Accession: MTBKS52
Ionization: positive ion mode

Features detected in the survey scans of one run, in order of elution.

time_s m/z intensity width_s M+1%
4 249.040 3.0e0 4 -
7 160.963 4.1e0 6 -
8 116.984 3.0e0 5 -
8 116.943 2.0e0 4 -
8 118.947 1.2e1 3 -
8 117.932 9.2e0 5 -
8 131.930 2.0e0 4 -
9 258.894 1.3e1 8 -
9 408.791 6.1e0 4 -
9 241.889 8.1e0 4 -
9 102.095 6.1e0 6 -
9 101.041 2.6e0 3 -
10 126.961 5.1e0 4 -
10 159.972 8.1e0 3 -
11 102.019 7.1e0 5 -
11 142.968 1.4e1 9 -
12 117.936 1.5e1 10 -
12 139.968 1.2e1 11 -
12 115.968 6.1e0 6 -
13 118.943 9.7e0 3 -
13 111.973 6.1e0 6 -
13 128.027 4.1e0 4 -
15 107.961 6.1e0 6 -
15 143.960 1.5e1 11 -
15 139.025 4.1e0 4 -
16 408.785 4.1e0 4 -
17 149.036 4.1e0 4 -
17 114.973 1.2e1 4 -
20 128.033 3.0e0 2 -
21 149.961 5.1e0 4 -
22 156.976 4.1e0 4 -
22 118.944 1.1e1 7 -
23 143.962 1.6e1 8 -
23 113.926 3.0e0 5 -
24 142.962 1.1e1 3 -
24 107.952 5.1e0 10 -
25 186.962 2.4e1 3 -
25 155.005 7.3e0 3 -
25 100.515 2.0e0 6 -
27 130.972 3.3e1 7 -
